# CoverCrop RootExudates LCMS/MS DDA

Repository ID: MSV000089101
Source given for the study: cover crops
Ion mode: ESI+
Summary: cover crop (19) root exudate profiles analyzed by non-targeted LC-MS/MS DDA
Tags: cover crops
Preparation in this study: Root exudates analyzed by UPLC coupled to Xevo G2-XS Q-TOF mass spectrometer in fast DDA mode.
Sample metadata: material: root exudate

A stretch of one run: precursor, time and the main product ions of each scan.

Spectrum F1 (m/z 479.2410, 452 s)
- 183.0704;100
- 177.0905;99
- 357.1414;88
- 461.2575;88
- 421.2179;85
- 391.2657;65
- 395.0580;63
- 392.2473;62
- 391.2236;60
- 135.0563;58

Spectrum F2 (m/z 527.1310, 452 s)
- 265.1133;100
- 305.1082;75
- 497.2676;58
- 305.0956;47
- 303.0838;34
- 395.2100;31
- 487.2075;28
- 477.3030;26
- 491.2899;26
- 443.1577;25

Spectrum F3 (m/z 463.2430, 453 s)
- 463.2492;100
- 405.2375;51
- 423.2331;47
- 287.1280;40
- 405.2198;37
- 382.1499;35
- 360.2516;32
- 402.2854;28
- 121.1066;24
- 417.2741;22

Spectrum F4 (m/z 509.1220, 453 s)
- 229.0504;100
- 229.0616;36
- 245.0439;25
- 113.0638;21
- 492.2379;21
- 387.7379;19
- 295.1569;19
- 159.1080;17
- 363.1140;16
- 303.0793;15

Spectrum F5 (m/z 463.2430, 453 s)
- 463.2378;100
- 191.1083;30
- 445.2679;26
- 445.2514;24
- 319.1954;17
- 375.2599;16
- 114.0907;15
- 430.2213;13
- 233.1272;13
- 265.1140;11

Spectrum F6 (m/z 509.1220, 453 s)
- 229.0515;100
- 265.1087;61
- 149.0252;36
- 207.0739;30
- 492.2978;30
- 230.0512;29
- 207.0655;27
- 491.3103;25
- 208.1445;25
- 171.0060;25

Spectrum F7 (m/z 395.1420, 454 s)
- 209.0824;100
- 268.0278;66
- 291.1721;55
- 313.1143;53
- 355.1918;51
- 121.1025;49
- 294.1546;48
- 295.9375;48
- 354.1657;46
- 325.1362;45

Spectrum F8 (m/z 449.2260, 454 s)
- 449.2208;100
- 431.2843;72
- 321.1484;71
- 432.2777;58
- 431.2404;50
- 121.0685;50
- 257.0913;49
- 391.2423;39
- 307.1130;38
- 306.0190;37

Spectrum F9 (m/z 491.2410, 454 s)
- 462.2320;100
- 451.1874;81
- 174.0539;78
- 281.1455;78
- 387.2193;77
- 163.0854;74
- 366.1440;72
- 292.1064;65
- 434.2552;52
- 151.0729;48

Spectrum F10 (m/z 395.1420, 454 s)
- 293.1387;100
- 355.2527;98
- 171.0551;92
- 227.1127;92
- 133.0943;89
- 249.1314;85
- 284.0936;85
- 105.0670;77
- 250.1726;74
- 181.0862;72

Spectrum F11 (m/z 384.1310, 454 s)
- 343.1987;100
- 123.1226;56
- 343.1899;52
- 326.2502;50
- 344.2337;50
- 69.0752;43
- 83.0480;43
- 271.1617;43
- 313.2274;43
- 245.1490;38

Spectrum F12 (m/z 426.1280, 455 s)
- 229.0457;100
- 385.1566;66
- 99.0474;38
- 408.2502;34
- 335.2433;33
- 385.1412;30
- 230.1362;29
- 377.2868;28
- 409.1495;28
- 197.1866;26

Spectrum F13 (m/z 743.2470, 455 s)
- 743.2562;100
- 133.0851;8
- 99.0460;8
- 265.1083;4
- 727.4183;4
- 721.8035;4
- 447.2896;3
- 285.1703;3
- 687.9962;3
- 507.2629;2

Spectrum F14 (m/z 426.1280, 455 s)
- 385.1606;100
- 99.0467;79
- 177.1725;57
- 165.1416;54
- 292.2312;35
- 367.2217;35
- 195.1076;34
- 386.3082;33
- 369.2292;30
- 299.2017;28

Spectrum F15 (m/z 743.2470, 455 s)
- 743.2537;100
- 231.1236;7
- 99.0458;6
- 727.4191;3
- 231.1606;3
- 133.0839;3
- 133.0889;3
- 265.1125;2
- 193.1292;2
- 231.1315;2

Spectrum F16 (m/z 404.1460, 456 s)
- 156.0630;100
- 156.0700;92
- 238.1411;32
- 387.2194;29
- 267.1596;25
- 249.1498;21
- 128.0785;17
- 347.2154;14
- 236.1299;13
- 83.0560;13

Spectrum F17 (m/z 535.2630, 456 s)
- 229.0499;100
- 156.0699;92
- 349.1875;92
- 421.1694;70
- 502.7986;49
- 431.1043;48
- 388.1683;45
- 495.2412;45
- 461.2523;44
- 477.1944;44

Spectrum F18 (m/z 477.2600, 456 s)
- 437.1930;100
- 244.0899;42
- 459.2665;31
- 229.0572;28
- 417.1959;28
- 265.1045;24
- 331.1974;24
- 459.2290;24
- 415.2854;20
- 231.0989;19

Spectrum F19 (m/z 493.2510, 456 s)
- 453.1950;100
- 411.1014;36
- 475.2651;28
- 475.2964;26
- 210.9981;19
- 402.1526;17
- 169.1077;17
- 435.2438;16
- 221.1397;14
- 209.0814;13

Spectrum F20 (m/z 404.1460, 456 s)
- 156.0672;100
- 207.0661;16
- 267.1591;16
- 98.0277;16
- 149.0224;11
- 317.2245;9
- 138.0592;9
- 128.0763;9
- 387.2173;8
- 363.2034;8

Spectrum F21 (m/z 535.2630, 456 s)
- 535.2585;100
- 229.0505;36
- 100.0507;26
- 208.0706;26
- 317.1763;25
- 489.2616;25
- 473.3468;25
- 447.2306;24
- 518.2788;24
- 149.0228;24

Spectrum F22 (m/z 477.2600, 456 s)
- 437.1901;100
- 437.2132;48
- 395.1534;20
- 334.1934;18
- 261.1505;14
- 265.1097;14
- 352.2149;14
- 359.1562;13
- 459.1991;10
- 263.0463;10

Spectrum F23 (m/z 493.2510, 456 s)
- 453.1862;100
- 475.2759;70
- 453.2017;65
- 475.2309;43
- 475.2616;43
- 277.1862;40
- 239.1585;39
- 333.2042;38
- 306.1497;35
- 333.2185;34

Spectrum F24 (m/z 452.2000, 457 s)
- 236.7645;100
- 434.1632;56
- 392.2440;48
- 299.2142;47
- 434.1902;43
- 260.1479;42
- 149.0215;40
- 229.0583;35
- 228.1038;35
- 321.1478;32

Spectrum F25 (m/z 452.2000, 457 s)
- 85.9441;100
- 416.2367;96
- 149.0269;77
- 434.2735;72
- 228.1010;63
- 243.0873;62
- 337.1739;44
- 266.0706;37
- 179.1087;36
- 335.1383;36

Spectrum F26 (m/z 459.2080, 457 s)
- 341.1277;100
- 259.1444;98
- 419.2138;89
- 361.3316;83
- 317.1397;76
- 225.0381;65
- 402.2035;59
- 415.1556;59
- 149.0280;53
- 416.1678;52

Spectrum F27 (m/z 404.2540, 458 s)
- 240.1353;100
- 158.0560;41
- 322.2198;38
- 322.2093;30
- 323.2223;14
- 130.0618;11
- 275.0788;10
- 241.1378;10
- 317.2125;9
- 297.0994;9

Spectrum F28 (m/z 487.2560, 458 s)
- 487.2506;100
- 263.0948;64
- 207.0602;59
- 189.0558;58
- 265.0993;51
- 265.1132;47
- 205.0453;39
- 469.1511;37
- 207.0743;37
- 470.2790;34

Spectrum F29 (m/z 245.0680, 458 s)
- 202.0746;100
- 202.0849;97
- 217.1040;92
- 215.0871;44
- 218.1055;28
- 187.1153;16
- 216.0929;12
- 131.0944;11
- 226.0835;11
- 159.0862;10

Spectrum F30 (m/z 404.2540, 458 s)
- 240.1406;100
- 322.2112;73
- 158.0553;42
- 317.2037;25
- 149.0264;22
- 322.2314;14
- 387.2139;14
- 240.1260;13
- 156.0650;12
- 353.1840;12

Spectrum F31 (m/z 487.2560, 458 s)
- 189.0557;100
- 207.0671;94
- 353.0657;54
- 205.0531;53
- 263.0863;48
- 149.0258;31
- 297.0308;30
- 144.0687;29
- 451.3408;28
- 263.1030;27

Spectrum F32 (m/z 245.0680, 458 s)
- 202.0792;100
- 215.0872;31
- 217.0986;26
- 216.0997;21
- 203.0892;14
- 128.0636;8
- 217.1187;7
- 105.0734;7
- 204.1148;7
- 107.8588;7

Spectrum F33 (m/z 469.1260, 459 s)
- 353.0675;100
- 189.0566;93
- 311.0565;49
- 369.1067;48
- 149.0301;43
- 149.0226;38
- 207.0668;22
- 205.0473;22
- 205.0561;21
- 411.1101;21

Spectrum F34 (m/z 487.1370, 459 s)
- 207.0663;100
- 205.0521;96
- 189.0588;92
- 265.1054;84
- 353.0698;84
- 355.0874;56
- 297.0497;42
- 263.1024;38
- 189.0519;34
- 330.1289;33

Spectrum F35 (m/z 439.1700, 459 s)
- 399.2292;100
- 251.1294;81
- 100.0162;67
- 354.7016;65
- 102.0707;62
- 133.0936;62
- 275.2623;60
- 291.1588;53
- 215.1541;51
- 221.0975;51

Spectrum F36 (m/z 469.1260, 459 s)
- 353.0727;100
- 189.0583;93
- 149.0224;77
- 311.0525;61
- 411.1098;53
- 369.0987;37
- 354.0764;37
- 205.0463;34
- 263.0983;31
- 339.0945;27

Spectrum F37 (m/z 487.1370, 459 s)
- 207.0662;100
- 205.0496;94
- 355.0796;59
- 189.0596;51
- 265.1035;50
- 149.0229;47
- 263.0958;47
- 208.0708;31
- 265.1232;25
- 441.1185;24

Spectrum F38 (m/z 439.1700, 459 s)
- 399.1618;100
- 277.0773;78
- 399.1762;68
- 256.1512;49
- 123.0438;44
- 100.1179;42
- 173.1236;37
- 123.0887;35
- 263.1451;34
- 179.0895;32

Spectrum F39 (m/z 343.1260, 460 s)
- 191.1096;100
- 303.1097;66
- 163.1087;46
- 326.2953;29
- 163.1193;25
- 191.0979;22
- 135.0777;21
- 205.0822;18
- 326.2280;18
- 155.0954;18

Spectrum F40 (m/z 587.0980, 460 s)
- 229.0516;100
- 207.0727;58
- 106.0430;48
- 543.7699;44
- 193.0487;43
- 420.4669;43
- 215.0359;36
- 516.2686;32
- 399.1166;31
- 149.0241;30

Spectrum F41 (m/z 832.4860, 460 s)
- 815.4793;100
- 99.0472;70
- 231.1194;36
- 832.4789;32
- 816.4807;22
- 187.1373;18
- 231.1286;16
- 177.1134;16
- 133.0851;16
- 232.1719;12

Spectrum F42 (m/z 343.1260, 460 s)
- 163.1112;100
- 191.1109;44
- 303.1019;40
- 135.1188;26
- 205.0851;25
- 191.1261;24
- 223.1319;17
- 190.1475;14
- 302.1550;13
- 302.0938;12

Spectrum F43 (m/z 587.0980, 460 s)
- 229.0490;100
- 215.0334;71
- 207.0612;43
- 207.0694;36
- 193.0596;32
- 511.1410;31
- 457.2610;24
- 511.1898;23
- 559.2903;22
- 149.0223;20

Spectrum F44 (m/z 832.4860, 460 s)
- 99.0449;100
- 187.1433;100
- 815.4551;93
- 177.1169;63
- 329.1882;35
- 275.1997;31
- 89.0600;28
- 231.1268;28
- 133.0867;27
- 724.7310;26

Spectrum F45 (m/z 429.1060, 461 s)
- 189.0540;100
- 281.1202;83
- 205.0490;80
- 388.1330;60
- 156.9884;56
- 149.0271;52
- 412.2830;52
- 97.0689;46
- 389.1844;42
- 323.1352;38

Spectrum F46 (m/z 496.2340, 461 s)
- 496.2347;100
- 372.2651;40
- 373.7893;28
- 262.1437;25
- 150.0273;24
- 152.1095;24
- 199.0570;24
- 115.0907;24
- 213.0655;23
- 427.0382;22

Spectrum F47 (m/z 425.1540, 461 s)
- 351.1313;100
- 261.1203;87
- 385.1989;87
- 300.1010;80
- 345.1097;70
- 354.2451;64
- 173.0178;58
- 381.3241;58
- 151.1552;57
- 310.9210;55

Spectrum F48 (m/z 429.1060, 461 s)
- 305.2110;100
- 263.0958;92
- 281.1107;81
- 412.2802;71
- 237.1157;70
- 411.2688;70
- 297.0556;67
- 149.0253;62
- 206.0558;61
- 119.0526;59

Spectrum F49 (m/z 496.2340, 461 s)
- 496.2400;100
- 199.1093;41
- 117.0622;36
- 209.1147;31
- 165.1419;25
- 277.1645;25
- 111.0470;19
- 136.0870;19
- 296.0513;19
- 425.1882;19

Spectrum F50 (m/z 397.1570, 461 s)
- 110.0340;100
- 210.0899;47
- 209.0809;30
- 123.0475;26
- 123.0388;20
- 211.0986;20
- 211.0874;14
- 155.1114;4
- 320.2159;3
- 212.1026;3

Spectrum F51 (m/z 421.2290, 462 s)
- 221.0769;100
- 321.1676;81
- 141.1115;81
- 321.1805;39
- 421.2236;36
- 205.0808;30
- 403.2455;28
- 221.0907;27
- 203.0764;21
- 415.9785;19

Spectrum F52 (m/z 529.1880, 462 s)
- 207.0667;100
- 355.0872;82
- 189.0571;70
- 149.0275;58
- 413.1259;51
- 247.0979;35
- 297.0435;29
- 265.1028;29
- 298.0551;23
- 356.0844;20

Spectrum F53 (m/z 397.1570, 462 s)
- 110.0357;100
- 123.0433;70
- 210.0947;35
- 210.0842;31
- 211.0933;28
- 209.0763;17
- 357.1751;7
- 357.2285;6
- 273.3000;6
- 353.1190;6

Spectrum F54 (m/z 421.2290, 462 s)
- 321.1664;100
- 221.0786;83
- 205.0824;29
- 141.1097;23
- 333.2415;15
- 322.1810;15
- 69.0780;13
- 305.1631;11
- 301.2280;10
- 223.2340;10

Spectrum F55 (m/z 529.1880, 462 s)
- 189.0633;100
- 207.0706;99
- 355.0834;58
- 149.0231;54
- 297.0380;48
- 413.1284;34
- 189.0537;28
- 247.0909;28
- 265.1045;24
- 247.1073;21

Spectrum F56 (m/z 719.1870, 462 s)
- 719.1915;100
- 229.0451;7
- 117.0925;4
- 651.4251;3
- 660.6892;2
- 332.1313;2
- 422.2419;2
- 349.2609;2
- 279.1914;2
- 640.2952;2

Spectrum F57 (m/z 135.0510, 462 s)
- 91.0545;100
- 115.0546;37
- 77.0394;23
- 65.0398;14
- 105.0697;13
- 92.0573;9
- 79.0553;8
- 120.0629;5
- 92.0638;5
- 106.0758;3

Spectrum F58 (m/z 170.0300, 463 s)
- 128.0628;100
- 141.0697;60
- 153.0679;31
- 91.0550;31
- 152.0613;23
- 141.0754;22
- 143.0874;21
- 129.0680;19
- 156.0909;18
- 127.0651;16

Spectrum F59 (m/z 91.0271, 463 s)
- 65.0378;100
- 65.0419;93
- 63.0224;23
- 62.0121;17
- 74.0150;7

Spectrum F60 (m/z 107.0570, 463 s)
- 91.0548;100
- 65.0392;26
- 77.0380;18
- 77.0437;11
- 92.0602;8
- 103.0633;5
- 66.0392;4
- 50.0206;3
- 79.0496;3
- 50.0152;3
